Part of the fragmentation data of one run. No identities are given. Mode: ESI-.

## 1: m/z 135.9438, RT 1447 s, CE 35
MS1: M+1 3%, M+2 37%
peak_mz | RelativeIntensity
:--- | :---
109.941 | 1000
135.944 | 749

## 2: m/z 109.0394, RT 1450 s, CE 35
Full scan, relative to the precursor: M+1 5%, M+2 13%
peak_mz | RelativeIntensity
:--- | :---
100.556 | 1000
84.306 | 978
79.888 | 825
53.432 | 802
67.286 | 801
58.666 | 790
54.364 | 772
58.523 | 753
77.514 | 740

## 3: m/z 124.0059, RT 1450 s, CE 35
peak_mz | RelativeIntensity
:--- | :---
124.006 | 1000
79.956 | 529
108.894 | 144
101.099 | 122

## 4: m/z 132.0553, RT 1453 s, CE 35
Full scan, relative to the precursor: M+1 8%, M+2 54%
peak_mz | RelativeIntensity
:--- | :---
115.919 | 1000
106.039 | 276
68.994 | 160
65.013 | 141
91.029 | 121
95.931 | 86
67.029 | 83
72.961 | 77

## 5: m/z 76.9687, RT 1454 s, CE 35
peak_mz | RelativeIntensity
:--- | :---
76.969 | 1000
59.966 | 6
59.984 | 5

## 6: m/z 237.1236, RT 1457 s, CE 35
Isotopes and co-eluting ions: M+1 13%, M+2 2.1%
peak_mz | RelativeIntensity
:--- | :---
237.124 | 1000
193.134 | 140

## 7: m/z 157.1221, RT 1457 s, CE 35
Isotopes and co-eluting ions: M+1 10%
peak_mz | RelativeIntensity
:--- | :---
157.122 | 1000
113.059 | 119
130.040 | 45
129.054 | 18
65.013 | 14
97.999 | 13
111.845 | 13

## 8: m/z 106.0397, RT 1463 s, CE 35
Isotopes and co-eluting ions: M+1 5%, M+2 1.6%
peak_mz | RelativeIntensity
:--- | :---
106.040 | 1000
65.013 | 121
64.018 | 86
98.948 | 13
71.997 | 11

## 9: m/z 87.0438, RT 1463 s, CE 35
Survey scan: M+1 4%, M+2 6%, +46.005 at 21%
peak_mz | RelativeIntensity
:--- | :---
87.044 | 1000
69.188 | 50
57.180 | 45
51.184 | 42
50.890 | 39

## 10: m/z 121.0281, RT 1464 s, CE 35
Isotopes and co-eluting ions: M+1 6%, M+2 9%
peak_mz | RelativeIntensity
:--- | :---
121.028 | 1000
79.956 | 582
94.992 | 271
93.033 | 247
65.997 | 72
93.969 | 55

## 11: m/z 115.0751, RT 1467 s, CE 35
peak_mz | RelativeIntensity
:--- | :---
115.075 | 1000
71.049 | 253
71.012 | 202
59.012 | 89
73.039 | 39

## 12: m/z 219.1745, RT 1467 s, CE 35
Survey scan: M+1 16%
peak_mz | RelativeIntensity
:--- | :---
219.175 | 1000
160.172 | 10

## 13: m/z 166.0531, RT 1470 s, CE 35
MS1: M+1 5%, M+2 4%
peak_mz | RelativeIntensity
:--- | :---
166.053 | 1000
79.956 | 343
80.964 | 26

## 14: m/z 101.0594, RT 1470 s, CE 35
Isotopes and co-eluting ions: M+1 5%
peak_mz | RelativeIntensity
:--- | :---
101.059 | 1000
60.992 | 15
68.066 | 9

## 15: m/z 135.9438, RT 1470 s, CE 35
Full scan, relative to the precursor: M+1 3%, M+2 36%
peak_mz | RelativeIntensity
:--- | :---
109.941 | 1000
135.944 | 647
118.040 | 12

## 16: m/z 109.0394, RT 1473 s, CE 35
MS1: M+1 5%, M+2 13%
peak_mz | RelativeIntensity
:--- | :---
68.013 | 1000
83.178 | 925
95.338 | 800
93.496 | 790
97.142 | 740
53.631 | 678
65.176 | 658
60.500 | 613

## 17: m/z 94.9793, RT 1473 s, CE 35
peak_mz | RelativeIntensity
:--- | :---
76.969 | 1000
94.979 | 765

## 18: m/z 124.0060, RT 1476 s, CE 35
peak_mz | RelativeIntensity
:--- | :---
124.006 | 1000
79.956 | 316
82.040 | 252
82.028 | 184
88.041 | 143
117.097 | 138
69.924 | 113
77.098 | 105

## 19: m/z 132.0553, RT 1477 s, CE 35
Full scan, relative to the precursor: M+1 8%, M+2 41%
peak_mz | RelativeIntensity
:--- | :---
115.919 | 1000
65.013 | 124
106.040 | 124
91.029 | 122
86.094 | 79
81.104 | 75

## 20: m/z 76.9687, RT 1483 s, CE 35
peak_mz | RelativeIntensity
:--- | :---
76.969 | 1000
59.966 | 7
59.984 | 7

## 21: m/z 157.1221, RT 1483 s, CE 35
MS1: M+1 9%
peak_mz | RelativeIntensity
:--- | :---
157.122 | 1000
113.059 | 118
130.040 | 38
129.055 | 18
139.833 | 17
113.096 | 16
87.008 | 16
58.068 | 12

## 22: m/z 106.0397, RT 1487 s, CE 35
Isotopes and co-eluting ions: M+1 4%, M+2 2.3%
peak_mz | RelativeIntensity
:--- | :---
106.040 | 1000
65.013 | 108
64.018 | 91
79.029 | 9

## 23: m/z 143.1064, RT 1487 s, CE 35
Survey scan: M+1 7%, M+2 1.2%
peak_mz | RelativeIntensity
:--- | :---
143.106 | 1000
99.044 | 147
100.925 | 73
99.080 | 34
83.049 | 30
125.060 | 28
50.018 | 19

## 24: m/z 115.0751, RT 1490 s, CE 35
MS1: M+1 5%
peak_mz | RelativeIntensity
:--- | :---
115.075 | 1000
71.012 | 264
71.049 | 163
73.039 | 38
55.084 | 38
59.013 | 36

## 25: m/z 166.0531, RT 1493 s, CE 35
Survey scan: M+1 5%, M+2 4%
peak_mz | RelativeIntensity
:--- | :---
166.053 | 1000
79.956 | 354
80.964 | 30

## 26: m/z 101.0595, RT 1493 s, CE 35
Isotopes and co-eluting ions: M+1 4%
peak_mz | RelativeIntensity
:--- | :---
101.059 | 1000
56.994 | 13
78.024 | 12
60.992 | 12
95.921 | 12
78.060 | 9
51.957 | 8

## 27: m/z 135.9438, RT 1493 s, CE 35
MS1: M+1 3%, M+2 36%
peak_mz | RelativeIntensity
:--- | :---
109.941 | 1000
135.944 | 677
118.040 | 19
106.040 | 14

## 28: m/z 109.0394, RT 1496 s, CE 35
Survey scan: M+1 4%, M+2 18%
peak_mz | RelativeIntensity
:--- | :---
81.629 | 1000
85.119 | 945

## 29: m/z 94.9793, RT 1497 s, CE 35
peak_mz | RelativeIntensity
:--- | :---
76.969 | 1000
94.979 | 791

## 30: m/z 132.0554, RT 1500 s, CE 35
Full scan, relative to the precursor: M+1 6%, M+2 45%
peak_mz | RelativeIntensity
:--- | :---
115.919 | 1000
68.994 | 106
106.040 | 104
126.048 | 96
96.854 | 78
54.025 | 69
53.907 | 64

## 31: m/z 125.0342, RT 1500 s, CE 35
peak_mz | RelativeIntensity
:--- | :---
125.034 | 1000
122.845 | 242
73.087 | 226

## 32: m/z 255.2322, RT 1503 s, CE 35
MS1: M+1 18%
peak_mz | RelativeIntensity
:--- | :---
255.232 | 1000
254.907 | 12

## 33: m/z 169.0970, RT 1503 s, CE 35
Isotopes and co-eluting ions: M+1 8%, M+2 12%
peak_mz | RelativeIntensity
:--- | :---
169.097 | 1000
71.012 | 72
125.096 | 45
140.070 | 23
115.113 | 17
139.010 | 16
92.934 | 15
104.014 | 14
53.057 | 13

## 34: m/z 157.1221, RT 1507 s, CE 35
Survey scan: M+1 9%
peak_mz | RelativeIntensity
:--- | :---
157.122 | 1000
113.059 | 110
134.971 | 24
130.039 | 22
87.007 | 18
65.013 | 15
113.096 | 15

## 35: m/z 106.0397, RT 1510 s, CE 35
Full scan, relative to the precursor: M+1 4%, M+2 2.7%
peak_mz | RelativeIntensity
:--- | :---
106.040 | 1000
65.013 | 177
64.018 | 85

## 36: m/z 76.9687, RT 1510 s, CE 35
peak_mz | RelativeIntensity
:--- | :---
76.969 | 1000
59.966 | 8
59.984 | 5

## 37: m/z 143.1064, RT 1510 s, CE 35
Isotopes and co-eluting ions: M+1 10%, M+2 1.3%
peak_mz | RelativeIntensity
:--- | :---
143.106 | 1000
99.044 | 163
100.925 | 71
125.059 | 23
78.999 | 23
73.028 | 22
71.068 | 19

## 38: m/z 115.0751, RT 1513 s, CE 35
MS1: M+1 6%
peak_mz | RelativeIntensity
:--- | :---
115.075 | 1000
71.012 | 280
71.049 | 180
59.012 | 76
97.028 | 57
74.943 | 34

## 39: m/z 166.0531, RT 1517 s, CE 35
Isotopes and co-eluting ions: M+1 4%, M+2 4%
peak_mz | RelativeIntensity
:--- | :---
166.053 | 1000
79.956 | 344
80.964 | 28

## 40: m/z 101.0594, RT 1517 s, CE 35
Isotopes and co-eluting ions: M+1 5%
peak_mz | RelativeIntensity
:--- | :---
101.059 | 1000
56.994 | 14
51.022 | 10

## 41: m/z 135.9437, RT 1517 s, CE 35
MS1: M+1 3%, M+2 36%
peak_mz | RelativeIntensity
:--- | :---
109.941 | 1000
135.944 | 643
106.040 | 19

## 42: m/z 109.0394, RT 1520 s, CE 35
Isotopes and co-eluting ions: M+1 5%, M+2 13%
peak_mz | RelativeIntensity
:--- | :---
65.333 | 1000
94.490 | 994
60.809 | 882
64.700 | 846
51.038 | 729
51.157 | 719

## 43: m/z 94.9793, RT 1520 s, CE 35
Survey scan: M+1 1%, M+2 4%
peak_mz | RelativeIntensity
:--- | :---
76.969 | 1000
94.979 | 882

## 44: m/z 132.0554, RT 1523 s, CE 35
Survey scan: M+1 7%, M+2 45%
peak_mz | RelativeIntensity
:--- | :---
115.919 | 1000
106.039 | 270
65.013 | 185
91.029 | 103

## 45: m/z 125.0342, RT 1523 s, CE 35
peak_mz | RelativeIntensity
:--- | :---
125.034 | 1000
102.891 | 222

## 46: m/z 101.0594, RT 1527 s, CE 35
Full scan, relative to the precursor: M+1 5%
peak_mz | RelativeIntensity
:--- | :---
70.449 | 1000
79.313 | 860
59.817 | 812
60.070 | 794

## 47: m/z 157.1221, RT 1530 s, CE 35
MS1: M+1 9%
peak_mz | RelativeIntensity
:--- | :---
157.122 | 1000
113.059 | 126
130.040 | 28
87.007 | 20
50.959 | 15

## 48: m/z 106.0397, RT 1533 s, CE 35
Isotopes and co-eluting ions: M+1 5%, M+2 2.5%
peak_mz | RelativeIntensity
:--- | :---
106.040 | 1000
65.013 | 128
64.018 | 93
85.996 | 18

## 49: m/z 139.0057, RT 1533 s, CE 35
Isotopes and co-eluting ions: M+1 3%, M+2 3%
peak_mz | RelativeIntensity
:--- | :---
139.006 | 1000
79.956 | 226
80.964 | 68
136.990 | 14
82.960 | 12
100.931 | 11

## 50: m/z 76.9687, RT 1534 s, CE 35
peak_mz | RelativeIntensity
:--- | :---
76.969 | 1000
59.966 | 9

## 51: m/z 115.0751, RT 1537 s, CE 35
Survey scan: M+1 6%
peak_mz | RelativeIntensity
:--- | :---
115.075 | 1000
71.013 | 258
71.049 | 188
59.013 | 46
104.055 | 44

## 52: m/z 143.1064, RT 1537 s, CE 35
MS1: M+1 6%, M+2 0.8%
peak_mz | RelativeIntensity
:--- | :---
143.106 | 1000
99.044 | 126
100.925 | 44
78.999 | 28
101.071 | 24
79.038 | 20

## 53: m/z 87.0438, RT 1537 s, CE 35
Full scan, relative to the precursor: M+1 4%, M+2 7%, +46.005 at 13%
peak_mz | RelativeIntensity
:--- | :---
87.044 | 1000
59.194 | 46
54.526 | 38

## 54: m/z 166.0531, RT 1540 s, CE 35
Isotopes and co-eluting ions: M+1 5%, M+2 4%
peak_mz | RelativeIntensity
:--- | :---
166.053 | 1000
79.956 | 355
80.964 | 29

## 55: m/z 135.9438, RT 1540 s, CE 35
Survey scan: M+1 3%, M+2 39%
peak_mz | RelativeIntensity
:--- | :---
109.941 | 1000
135.944 | 712

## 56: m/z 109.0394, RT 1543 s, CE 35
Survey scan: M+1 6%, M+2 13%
peak_mz | RelativeIntensity
:--- | :---
100.873 | 1000
82.868 | 875
69.074 | 783
50.589 | 703

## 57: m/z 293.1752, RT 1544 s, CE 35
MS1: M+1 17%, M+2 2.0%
peak_mz | RelativeIntensity
:--- | :---
236.105 | 1000
221.154 | 921
220.146 | 666
71.012 | 115
193.159 | 96
293.177 | 81
274.880 | 51
192.114 | 40
70.928 | 38

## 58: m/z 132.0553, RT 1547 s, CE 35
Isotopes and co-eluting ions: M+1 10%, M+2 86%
peak_mz | RelativeIntensity
:--- | :---
115.919 | 1000
116.375 | 89
71.363 | 81
70.397 | 77
50.555 | 71
50.684 | 70

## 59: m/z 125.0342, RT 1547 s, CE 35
peak_mz | RelativeIntensity
:--- | :---
125.034 | 1000
125.024 | 367
125.096 | 259
125.060 | 233

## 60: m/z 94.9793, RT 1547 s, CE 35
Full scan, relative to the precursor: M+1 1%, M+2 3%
peak_mz | RelativeIntensity
:--- | :---
76.969 | 1000
94.979 | 874

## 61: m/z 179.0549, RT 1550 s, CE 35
peak_mz | RelativeIntensity
:--- | :---
108.933 | 1000
90.922 | 959
179.056 | 789
71.013 | 449
87.007 | 419
121.029 | 379
103.980 | 353
127.828 | 300

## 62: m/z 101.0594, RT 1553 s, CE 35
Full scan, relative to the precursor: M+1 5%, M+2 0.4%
peak_mz | RelativeIntensity
:--- | :---
101.059 | 1000
69.250 | 11

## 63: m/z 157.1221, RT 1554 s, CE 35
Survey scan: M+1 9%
peak_mz | RelativeIntensity
:--- | :---
157.122 | 1000
113.059 | 101
130.040 | 33
113.096 | 28
82.097 | 18
97.064 | 16
93.104 | 14
52.016 | 13

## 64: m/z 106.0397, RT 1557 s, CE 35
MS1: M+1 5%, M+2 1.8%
peak_mz | RelativeIntensity
:--- | :---
106.040 | 1000
65.013 | 136
64.018 | 83

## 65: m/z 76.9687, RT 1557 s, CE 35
peak_mz | RelativeIntensity
:--- | :---
76.969 | 1000
59.984 | 8
59.966 | 7

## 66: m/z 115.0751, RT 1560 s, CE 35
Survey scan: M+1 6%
peak_mz | RelativeIntensity
:--- | :---
115.075 | 1000
71.012 | 246
71.049 | 220
81.912 | 34
73.039 | 31
59.012 | 30

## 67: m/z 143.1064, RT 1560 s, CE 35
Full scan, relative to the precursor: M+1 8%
peak_mz | RelativeIntensity
:--- | :---
143.106 | 1000
99.044 | 137
100.925 | 56
99.080 | 39
120.159 | 26
78.999 | 24
73.094 | 22
89.042 | 22

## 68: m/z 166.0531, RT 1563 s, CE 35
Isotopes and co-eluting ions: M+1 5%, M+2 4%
peak_mz | RelativeIntensity
:--- | :---
166.053 | 1000
79.956 | 363
80.964 | 29

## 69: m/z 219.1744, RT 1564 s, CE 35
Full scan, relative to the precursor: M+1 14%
peak_mz | RelativeIntensity
:--- | :---
219.175 | 1000
55.984 | 8

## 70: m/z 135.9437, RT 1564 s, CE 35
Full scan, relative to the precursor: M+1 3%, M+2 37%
peak_mz | RelativeIntensity
:--- | :---
109.941 | 1000
135.944 | 750
66.008 | 20
51.909 | 15

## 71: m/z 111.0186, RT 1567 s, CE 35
peak_mz | RelativeIntensity
:--- | :---
111.019 | 1000
111.044 | 393
111.007 | 338
111.055 | 223

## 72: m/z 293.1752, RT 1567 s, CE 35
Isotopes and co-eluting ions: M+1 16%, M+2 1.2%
peak_mz | RelativeIntensity
:--- | :---
236.105 | 1000
221.154 | 998
220.146 | 691
193.159 | 98
207.138 | 69
71.013 | 60
192.114 | 60
293.177 | 52
127.075 | 50
229.092 | 43

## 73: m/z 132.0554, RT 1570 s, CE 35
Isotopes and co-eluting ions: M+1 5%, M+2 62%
peak_mz | RelativeIntensity
:--- | :---
115.919 | 1000
91.029 | 130
106.039 | 128
65.013 | 103
81.979 | 90

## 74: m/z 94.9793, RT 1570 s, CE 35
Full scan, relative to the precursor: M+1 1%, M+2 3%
peak_mz | RelativeIntensity
:--- | :---
76.969 | 1000
94.979 | 908

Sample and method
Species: Mus musculus
Instrument: Thermo Q Exactive Orbitrap
Method: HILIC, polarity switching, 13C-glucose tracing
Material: placenta
Genotype: wild type
Sample: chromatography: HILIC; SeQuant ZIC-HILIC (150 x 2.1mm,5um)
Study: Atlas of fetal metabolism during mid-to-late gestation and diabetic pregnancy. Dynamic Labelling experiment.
